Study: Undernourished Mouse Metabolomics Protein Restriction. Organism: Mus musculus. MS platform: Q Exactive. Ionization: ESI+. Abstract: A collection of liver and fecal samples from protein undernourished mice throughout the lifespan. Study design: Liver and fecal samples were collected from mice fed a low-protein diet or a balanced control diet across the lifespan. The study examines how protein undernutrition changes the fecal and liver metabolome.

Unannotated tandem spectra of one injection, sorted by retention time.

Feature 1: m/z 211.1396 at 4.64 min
{147.1212, 1000}  {81.0723, 842}
{105.0731, 482}  {119.0892, 477}
{91.0569, 382}  {165.1325, 333}
{67.0563, 323}  {123.1206, 304}
{175.1168, 283}  {79.0566, 277}
{157.1059, 271}  {121.1049, 227}
{97.0678, 200}  {93.0728, 189}
{55.0561, 161}  {107.0888, 161}
{129.0735, 161}  {193.1280, 157}
{95.0884, 156}  {109.0682, 153}
{69.0721, 143}  {55.0198, 137}
{133.1053, 134}  {95.0521, 103}
{151.1162, 96}  {83.0880, 94}
{131.0893, 84}  {83.0515, 83}

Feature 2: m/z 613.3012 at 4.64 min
{462.2812, 1000}  {126.0257, 690}
{480.2921, 614}  {498.3033, 451}
{337.2615, 324}  {516.3147, 254}
{209.1388, 216}  {319.2518, 190}
{227.1495, 156}  {185.1384, 138}
{213.1700, 132}  {199.1541, 132}
{227.1861, 126}  {159.1216, 116}
{157.1063, 106}  {208.0700, 105}
{143.0901, 93}  {105.0730, 89}
{107.0886, 86}  {145.1050, 86}
{119.0891, 83}  {171.1219, 83}
{93.0727, 76}  {95.0886, 75}
{241.2018, 75}  {211.1551, 67}
{147.1215, 58}  {70.0669, 56}

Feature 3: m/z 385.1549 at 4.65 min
{180.1074, 1000}  {303.1794, 356}
{124.0795, 247}  {138.0957, 80}
{120.0844, 45}

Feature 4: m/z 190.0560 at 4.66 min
{162.0598, 1000}  {190.0556, 565}
{144.0485, 163}  {116.0529, 101}

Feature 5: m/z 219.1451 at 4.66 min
{177.0963, 1000}  {219.1447, 696}
{164.0883, 325}  {121.0684, 201}
{149.0644, 148}  {163.0802, 138}
{191.1120, 82}  {135.0482, 81}
{149.1007, 78}  {131.0899, 64}
{203.1492, 59}  {107.0524, 59}
{109.0678, 53}  {135.0846, 48}
{55.0561, 44}  {121.1054, 43}
{159.0853, 42}  {202.1206, 41}

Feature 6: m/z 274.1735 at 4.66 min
{239.1350, 1000}  {113.0631, 896}
{193.1281, 670}  {101.0628, 641}
{257.1458, 614}  {111.0838, 590}
{111.0474, 429}  {211.1392, 395}
{221.1237, 381}  {175.1169, 284}
{151.1161, 251}  {147.1216, 228}
{169.1272, 225}  {274.1733, 178}
{109.0680, 143}  {203.1129, 132}
{107.0890, 129}  {123.1207, 116}
{109.1044, 106}  {81.0722, 95}
{119.0890, 92}  {183.1074, 87}
{165.1321, 82}  {239.1577, 80}
{183.1431, 75}  {133.1055, 59}
{95.0885, 56}  {97.0674, 55}

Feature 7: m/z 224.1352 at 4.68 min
{224.1349, 1000}  {93.0728, 646}
{165.0597, 389}  {121.0686, 251}
{79.0566, 246}  {91.0570, 201}
{73.0671, 192}  {58.0671, 152}
{60.0829, 78}  {131.1108, 52}
{119.0527, 52}  {77.0409, 42}
{95.0519, 41}  {113.9671, 38}
{126.0258, 38}  {71.0514, 37}
{59.0512, 35}  {103.0573, 35}
{155.9796, 33}  {159.9733, 30}
{105.0476, 29}

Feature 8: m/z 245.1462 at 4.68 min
{245.1459, 1000}  {121.1050, 695}
{163.1165, 290}  {93.0726, 284}
{227.1352, 242}  {79.0567, 214}
{139.1157, 203}  {81.0724, 187}
{135.1208, 163}  {107.0887, 133}
{95.0885, 133}  {145.1056, 126}
{67.0563, 118}  {69.0721, 114}
{119.0894, 97}  {181.1283, 84}
{185.1228, 77}  {125.0634, 76}
{91.0568, 72}  {111.1202, 71}
{97.0678, 67}  {107.0525, 58}
{123.0846, 56}  {86.0989, 55}
{55.0561, 53}  {131.0897, 53}
{209.1236, 50}  {71.0514, 48}

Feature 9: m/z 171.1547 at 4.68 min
{171.1544, 1000}  {72.0466, 960}
{89.0736, 866}  {55.0562, 353}
{83.0881, 348}  {111.0839, 230}
{148.9816, 177}  {89.9426, 136}
{125.0999, 126}  {93.0727, 108}
{130.9708, 98}  {107.0888, 91}
{153.0955, 84}  {69.0718, 68}
{97.1042, 59}  {107.9537, 45}
{79.0566, 41}  {100.1151, 40}

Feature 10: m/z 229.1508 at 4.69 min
{229.1503, 1000}  {147.1213, 740}
{81.0723, 441}  {165.1324, 306}
{119.0892, 262}  {105.0731, 245}
{91.0570, 219}  {123.1205, 193}
{175.1167, 192}  {67.0564, 191}
{157.1060, 156}  {121.1050, 132}
{79.0566, 127}  {97.0678, 112}
{69.0720, 97}  {109.0682, 96}
{93.0727, 93}  {193.1281, 79}
{95.0884, 73}  {107.0889, 72}
{133.1053, 72}  {129.0739, 67}
{55.0198, 61}  {55.0562, 61}
{211.1388, 45}  {95.0522, 44}
{83.0516, 41}  {149.1004, 41}

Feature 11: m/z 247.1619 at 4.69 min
{229.1503, 1000}  {147.1213, 557}
{81.0723, 265}  {165.1325, 211}
{119.0892, 169}  {105.0731, 167}
{175.1168, 164}  {91.0569, 152}
{193.1282, 142}  {157.1061, 130}
{123.1205, 121}  {67.0563, 121}
{121.1047, 97}  {211.1385, 85}
{79.0566, 77}  {97.0677, 74}
{109.0683, 68}  {69.0720, 66}
{93.0726, 63}  {95.0885, 52}
{107.0885, 51}  {133.1055, 48}
{129.0738, 46}

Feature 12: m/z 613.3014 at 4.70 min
{462.2813, 1000}  {126.0258, 702}
{480.2921, 625}  {498.3020, 431}
{337.2628, 308}  {319.2519, 283}
{209.1389, 251}  {516.3134, 198}
{227.1495, 169}  {199.1545, 152}
{145.1055, 142}  {157.1063, 133}
{208.0701, 127}  {95.0884, 114}
{119.0891, 114}  {213.1702, 113}
{133.1050, 103}  {159.1219, 103}
{107.0888, 91}  {105.0732, 88}
{143.0898, 84}  {109.1046, 83}
{185.1378, 83}  {227.1854, 76}
{211.1550, 75}  {147.1211, 73}
{81.0723, 73}  {171.1221, 68}

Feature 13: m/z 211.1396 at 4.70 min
{147.1213, 1000}  {81.0723, 895}
{91.0570, 522}  {119.0892, 499}
{105.0731, 485}  {123.1207, 405}
{67.0563, 388}  {157.1061, 325}
{175.1168, 316}  {79.0566, 309}
{121.1048, 302}  {165.1322, 260}
{97.0675, 238}  {69.0721, 233}
{133.1052, 187}  {109.0682, 184}
{93.0728, 182}  {193.1284, 173}
{95.0884, 171}  {107.0887, 170}
{55.0198, 161}  {55.0562, 143}
{95.0518, 143}  {109.1046, 129}
{129.0739, 129}  {83.0878, 118}
{83.0517, 102}  {71.0513, 93}

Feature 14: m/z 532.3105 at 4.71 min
{126.0259, 1000}  {478.2766, 448}
{335.2474, 403}  {496.2890, 378}
{353.2560, 230}  {208.0698, 219}
{95.0885, 200}  {460.2621, 179}
{105.0732, 161}  {211.1545, 146}
{145.1053, 141}  {81.0722, 139}
{157.1060, 135}  {55.0561, 119}
{123.0479, 112}  {67.0563, 100}
{514.2944, 99}  {183.1226, 93}
{133.1059, 86}  {155.0900, 86}
{169.1069, 84}  {107.0889, 84}
{143.0895, 83}  {121.1048, 79}
{197.1385, 78}  {147.1215, 76}
{93.0725, 72}  {209.1386, 71}

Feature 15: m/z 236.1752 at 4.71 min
{104.0738, 1000}  {236.1737, 387}
{56.0514, 349}  {86.0988, 213}
{171.1248, 158}  {105.0764, 117}
{133.1083, 100}  {135.0875, 88}
{87.1023, 78}  {86.0629, 56}
{95.9698, 49}  {87.0658, 46}

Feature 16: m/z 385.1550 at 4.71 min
{180.1073, 1000}  {303.1794, 366}
{124.0795, 272}  {138.0959, 82}
{120.0848, 71}  {121.0923, 43}

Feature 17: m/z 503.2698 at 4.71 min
{272.1361, 1000}  {138.0956, 239}
{107.0524, 223}  {366.1806, 203}
{503.2690, 109}  {254.1249, 77}
{154.0909, 56}  {260.1355, 51}
{212.1134, 46}

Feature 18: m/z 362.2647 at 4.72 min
{81.0723, 1000}  {309.2159, 831}
{291.2042, 758}  {93.0725, 517}
{79.0566, 516}  {67.0563, 501}
{137.1006, 500}  {55.0562, 445}
{173.1230, 436}  {105.0731, 416}
{95.0885, 416}  {121.1051, 377}
{69.0722, 362}  {107.0889, 343}
{95.0521, 316}  {123.0845, 310}
{91.0571, 310}  {109.0684, 308}
{119.0890, 302}  {211.1384, 295}
{273.1927, 294}  {109.1043, 291}
{147.1213, 287}  {125.0999, 254}
{131.0893, 199}  {163.1167, 196}
{189.1176, 185}  {83.0517, 179}

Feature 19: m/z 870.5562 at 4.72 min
{72.0830, 1000}  {102.0581, 320}
{129.0698, 288}  {171.1544, 227}
{101.0744, 202}  {626.3658, 161}
{199.1500, 158}  {183.1185, 152}
{157.1019, 152}  {86.0989, 148}
{456.2589, 148}  {256.1735, 140}
{258.1161, 112}  {84.0469, 110}
{739.4498, 103}  {201.0936, 89}
{640.3853, 84}  {555.3293, 75}
{126.1316, 72}  {527.2944, 67}
{228.1405, 67}  {197.1708, 66}
{201.1292, 61}  {98.0994, 58}
{810.2776, 57}  {482.2766, 56}
{225.2033, 56}  {357.1882, 55}

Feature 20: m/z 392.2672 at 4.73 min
{120.0845, 1000}  {86.0990, 567}
{233.1717, 416}  {261.1674, 207}
{293.2209, 52}  {245.1938, 50}
{97.0677, 43}

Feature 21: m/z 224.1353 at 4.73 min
{224.1348, 1000}  {93.0727, 735}
{165.0595, 404}  {79.0566, 239}
{121.0685, 219}  {91.0570, 169}
{58.0671, 110}  {60.0829, 104}
{73.0670, 71}  {119.0527, 66}
{105.0476, 43}  {95.0520, 42}
{159.9738, 40}  {155.9791, 37}
{141.9632, 30}

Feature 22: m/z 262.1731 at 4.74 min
{127.0792, 1000}  {99.0835, 968}
{245.1456, 433}  {113.0630, 373}
{57.0355, 370}  {227.1346, 205}
{185.1229, 194}  {121.1047, 134}
{79.0566, 124}  {209.1239, 106}
{167.1123, 105}  {81.0723, 103}
{107.0893, 100}  {139.1162, 81}
{93.0726, 70}  {181.1281, 64}
{67.0564, 63}  {116.0562, 61}
{109.0683, 60}  {123.0838, 59}
{97.0678, 59}  {71.0510, 45}
{83.0515, 42}

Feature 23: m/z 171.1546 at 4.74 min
{72.0466, 1000}  {171.1543, 856}
{89.0736, 716}  {83.0880, 335}
{55.0562, 279}  {148.9815, 163}
{111.0835, 151}  {130.9703, 96}
{89.9424, 89}  {125.0997, 86}
{107.0887, 58}  {93.0729, 47}
{100.1157, 42}

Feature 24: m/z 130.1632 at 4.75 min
{130.1630, 1000}  {88.1147, 457}
{87.0067, 284}  {74.0259, 118}
{74.0987, 117}  {57.0718, 89}
{78.0012, 54}  {85.0675, 34}
{84.0832, 34}  {113.9673, 31}
{102.0939, 26}  {89.9428, 22}

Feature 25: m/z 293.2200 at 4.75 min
{120.0845, 1000}  {81.0722, 475}
{293.2208, 457}  {275.2086, 262}
{95.0518, 253}  {79.0566, 218}
{109.0683, 204}  {93.0728, 202}
{146.1219, 188}  {86.0989, 185}
{67.0563, 161}  {69.0720, 152}
{81.0358, 145}  {95.0886, 140}
{105.0731, 132}  {119.0891, 131}
{91.0571, 126}  {137.1004, 117}
{97.0675, 113}  {131.0893, 111}
{163.1166, 110}  {107.0890, 106}
{123.1203, 102}  {147.1219, 98}
{133.1045, 85}  {55.0562, 79}
{145.1053, 74}  {123.0848, 72}

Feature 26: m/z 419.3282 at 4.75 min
{71.0877, 1000}  {149.0279, 903}
{57.0719, 537}  {85.1037, 510}
{127.1516, 44}  {69.0772, 42}
{284.3119, 42}  {167.0426, 41}

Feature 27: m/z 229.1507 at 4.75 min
{67.0563, 1000}  {109.1044, 872}
{229.1503, 723}  {109.0682, 622}
{81.0723, 546}  {147.1215, 331}
{169.0907, 242}  {123.1208, 238}
{119.0890, 237}  {173.1225, 198}
{107.0888, 192}  {57.0354, 189}
{135.0848, 182}  {175.1175, 180}
{123.0842, 178}  {83.0879, 145}
{165.1323, 139}  {155.1112, 134}
{193.1281, 124}  {59.0512, 121}
{121.1047, 116}  {93.0725, 115}
{55.0561, 114}  {85.0671, 112}
{95.0885, 91}  {91.0571, 87}
{79.0567, 85}  {211.1383, 82}

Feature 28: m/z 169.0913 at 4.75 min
{109.0681, 1000}  {81.0724, 666}
{123.0842, 435}  {111.0474, 208}
{79.0566, 140}  {95.0883, 98}
{169.0913, 98}  {127.0791, 74}
{151.0434, 62}  {109.1040, 60}
{141.0953, 53}  {67.0564, 49}
{69.0357, 45}

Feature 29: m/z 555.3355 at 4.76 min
{86.0990, 1000}  {120.0844, 903}
{261.1673, 388}  {295.1737, 334}
{233.1710, 226}  {182.0873, 79}
{374.2539, 59}

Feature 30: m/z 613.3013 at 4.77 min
{462.2811, 1000}  {126.0256, 740}
{480.2926, 573}  {498.3031, 447}
{337.2619, 314}  {516.3132, 252}
{209.1386, 240}  {319.2502, 199}
{208.0701, 159}  {227.1498, 159}
{199.1544, 142}  {95.0884, 122}
{185.1382, 112}  {145.1058, 108}
{81.0723, 105}  {213.1698, 102}
{183.1224, 95}  {159.1212, 93}
{157.1060, 91}  {107.0889, 89}
{133.1053, 81}  {227.1863, 77}
{93.0724, 77}  {119.0890, 75}
{143.0902, 74}  {105.0728, 73}
{211.1560, 68}  {147.1211, 65}

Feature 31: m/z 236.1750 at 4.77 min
{104.0737, 1000}  {56.0514, 332}
{236.1729, 296}  {86.0991, 262}
{105.0761, 200}  {133.1083, 163}
{171.1247, 118}  {87.1024, 75}
{121.0713, 71}  {87.0648, 70}
{135.0879, 62}  {115.0972, 55}
{214.1951, 53}

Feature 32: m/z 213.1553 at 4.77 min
{213.1545, 1000}  {97.0678, 609}
{55.0562, 450}  {97.1041, 400}
{71.0512, 327}  {81.0725, 320}
{93.0728, 261}  {83.0880, 258}
{67.0563, 237}  {195.1439, 232}
{107.0887, 226}  {125.0996, 216}
{149.1006, 149}  {79.0564, 143}
{95.0883, 138}  {121.1050, 115}
{88.0783, 115}  {91.0570, 112}
{109.1045, 110}  {131.0893, 102}
{69.0357, 97}  {69.0719, 95}
{55.0198, 92}  {109.0681, 88}
{117.0735, 88}  {135.1210, 77}
{149.1368, 74}  {133.1052, 69}

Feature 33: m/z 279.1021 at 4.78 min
{279.1015, 1000}  {149.0278, 680}
{219.0636, 425}  {201.0523, 290}
{173.0563, 37}

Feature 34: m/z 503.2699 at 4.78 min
{272.1361, 1000}  {107.0524, 270}
{366.1806, 259}  {138.0956, 258}
{503.2690, 112}  {254.1250, 71}
{154.0909, 68}  {260.1357, 63}

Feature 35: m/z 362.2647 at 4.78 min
{81.0723, 1000}  {309.2155, 892}
{291.2040, 854}  {93.0727, 545}
{79.0566, 474}  {97.0677, 449}
{137.1005, 411}  {109.0680, 396}
{67.0564, 385}  {107.0888, 381}
{273.1926, 356}  {121.1046, 354}
{55.0561, 351}  {173.1230, 349}
{95.0884, 346}  {95.0520, 322}
{69.0721, 317}  {105.0729, 300}
{91.0569, 282}  {123.0843, 275}
{109.1044, 270}  {131.0895, 233}
{251.1720, 225}  {119.0893, 225}
{97.1040, 219}  {211.1393, 209}
{133.1054, 195}  {125.0998, 195}

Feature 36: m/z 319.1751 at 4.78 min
{148.0802, 1000}  {166.0913, 876}
{194.0871, 419}  {273.1678, 253}
{301.1637, 217}  {106.0682, 142}
{134.0640, 137}  {132.0849, 72}
{319.1740, 69}  {124.0795, 67}
{135.0717, 64}  {291.1783, 60}
{176.0764, 58}

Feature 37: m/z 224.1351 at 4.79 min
{224.1349, 1000}  {93.0727, 705}
{165.0595, 356}  {79.0566, 227}
{121.0683, 207}  {58.0671, 147}
{91.0570, 125}  {119.0529, 79}
{60.0827, 67}  {95.0520, 61}
{126.0258, 49}  {113.9676, 41}
{71.0513, 37}  {103.0572, 36}
{105.0479, 33}  {141.9630, 33}

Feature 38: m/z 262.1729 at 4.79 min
{127.0792, 1000}  {99.0834, 910}
{113.0632, 451}  {57.0355, 400}
{227.1346, 396}  {81.0724, 186}
{111.0833, 169}  {185.1223, 151}
{163.1161, 146}  {109.0682, 146}
{109.1044, 126}  {111.0474, 114}
{121.1047, 112}  {209.1239, 108}
{93.0729, 103}  {97.0677, 99}
{167.1116, 94}  {191.1126, 90}
{99.0470, 89}  {153.1320, 81}
{107.0886, 75}  {149.0994, 69}
{62.9456, 69}  {67.0562, 69}
{58.0671, 62}  {55.0201, 52}

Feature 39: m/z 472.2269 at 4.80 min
{107.0524, 1000}  {472.2260, 520}
{366.1809, 330}  {154.0909, 224}
{258.1210, 166}  {260.1361, 140}
{200.1121, 130}  {79.0566, 109}
{94.0680, 101}  {136.0800, 71}
{259.1280, 71}  {306.1573, 62}
{186.0969, 59}  {198.0970, 43}

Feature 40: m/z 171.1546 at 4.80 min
{72.0465, 1000}  {171.1543, 895}
{89.0736, 822}  {83.0880, 321}
{55.0562, 287}  {111.0837, 170}
{148.9815, 152}  {125.0999, 125}
{89.9423, 112}  {107.0889, 83}
{93.0728, 72}  {69.0721, 70}
{130.9705, 66}  {100.1149, 58}
{117.8870, 45}  {71.9316, 42}

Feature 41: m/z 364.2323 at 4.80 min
{148.0802, 1000}  {166.0914, 841}
{319.1747, 598}  {194.0868, 380}
{301.1631, 357}  {273.1676, 169}
{81.0722, 116}  {134.0639, 115}
{106.0681, 89}  {291.1800, 88}
{67.0563, 79}  {123.0837, 68}
{95.0883, 65}  {97.0678, 64}
{93.0727, 63}  {79.0562, 56}
{126.0258, 56}  {55.0562, 54}
{109.0684, 53}  {119.0892, 51}
{176.0748, 49}  {132.0847, 48}
{293.2176, 48}  {107.0888, 48}
{221.1593, 42}  {337.8095, 41}

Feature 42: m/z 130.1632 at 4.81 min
{130.1630, 1000}  {88.1147, 500}
{87.0067, 263}  {74.0987, 99}
{74.0260, 91}  {78.0013, 86}
{57.0719, 71}  {84.0833, 57}
{113.9672, 46}  {86.0087, 26}
{85.0672, 25}  {86.0992, 20}

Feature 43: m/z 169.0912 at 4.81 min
{109.0681, 1000}  {81.0723, 638}
{123.0842, 558}  {111.0472, 309}
{127.0795, 114}  {79.0566, 99}
{169.0919, 69}  {152.9836, 62}
{123.1203, 61}  {95.0888, 56}
{62.9391, 48}

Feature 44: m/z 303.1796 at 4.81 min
{180.1073, 1000}  {124.0796, 272}
{138.0957, 100}  {120.0845, 86}
{303.1801, 54}  {96.0836, 54}
{121.0922, 51}

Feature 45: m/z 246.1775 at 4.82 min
{109.0681, 1000}  {169.0910, 625}
{193.1283, 567}  {135.0844, 516}
{211.1385, 345}  {81.0723, 320}
{107.0888, 283}  {123.1205, 253}
{229.1498, 235}  {183.1437, 200}
{123.0843, 192}  {175.1174, 186}
{85.0672, 175}  {165.1324, 153}
{125.0999, 139}  {111.0474, 125}
{229.1142, 110}  {147.1212, 104}
{109.1045, 73}  {95.0887, 65}
{83.0880, 58}  {143.1110, 57}
{79.0568, 52}

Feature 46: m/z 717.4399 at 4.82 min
{70.0673, 1000}  {120.0844, 793}
{86.0990, 784}  {229.1614, 773}
{185.1705, 413}  {72.0830, 369}
{213.1661, 314}  {489.2862, 203}
{277.1256, 159}  {461.2907, 105}
{360.2386, 87}  {132.1058, 60}
{209.0983, 51}  {181.1032, 47}
{84.0470, 44}  {249.1315, 42}

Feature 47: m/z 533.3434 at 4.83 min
{480.2918, 1000}  {126.0258, 770}
{462.2803, 378}  {337.2612, 188}
{95.0884, 127}  {147.1214, 124}
{119.0892, 124}  {107.0886, 100}
{81.0724, 95}  {105.0729, 94}
{121.1045, 93}  {159.1217, 93}
{145.1055, 92}  {161.1376, 88}
{133.1052, 79}  {157.1056, 77}
{171.1229, 77}  {355.2734, 73}
{208.0689, 72}  {67.0563, 65}
{131.0895, 63}  {199.1536, 63}
{213.1699, 61}  {183.1219, 61}
{108.0148, 56}  {79.0564, 55}
{185.1386, 55}  {197.1378, 52}

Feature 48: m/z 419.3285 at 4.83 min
{71.0878, 1000}  {149.0279, 803}
{57.0719, 565}  {85.1038, 550}
{127.1521, 71}  {105.0731, 40}

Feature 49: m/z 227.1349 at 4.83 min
{123.0841, 1000}  {111.0474, 753}
{181.1279, 475}  {121.1047, 466}
{163.1166, 461}  {83.0516, 426}
{191.1118, 409}  {169.0905, 367}
{227.1341, 365}  {93.0726, 313}
{67.0564, 298}  {109.0680, 297}
{111.0838, 280}  {149.1008, 271}
{153.1321, 237}  {81.0723, 225}
{79.0566, 208}  {107.0889, 187}
{135.0848, 178}  {173.1010, 157}
{95.0886, 144}  {135.1210, 141}
{109.1044, 140}  {97.0676, 137}
{119.0889, 137}  {55.0198, 129}
{145.1060, 114}  {167.1118, 109}

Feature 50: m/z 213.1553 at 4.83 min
{213.1544, 1000}  {97.0676, 629}
{71.0512, 513}  {81.0723, 509}
{97.1041, 440}  {55.0561, 434}
{119.0529, 424}  {83.0880, 406}
{93.0726, 369}  {195.1443, 349}
{67.0562, 333}  {107.0887, 295}
{125.1000, 264}  {91.0570, 263}
{88.0784, 224}  {109.0682, 192}
{79.0565, 189}  {149.1004, 167}
{121.1050, 158}  {95.0885, 146}
{69.0723, 129}  {153.0957, 123}
{87.0469, 112}  {131.0892, 107}
{195.1073, 102}  {55.0198, 98}
{95.0520, 97}  {159.1210, 94}

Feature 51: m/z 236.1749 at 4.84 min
{104.0738, 1000}  {56.0515, 362}
{236.1728, 308}  {86.0988, 260}
{105.0761, 206}  {171.1252, 158}
{87.1023, 131}  {133.1082, 119}
{135.0872, 91}  {85.0564, 56}
{79.0513, 55}
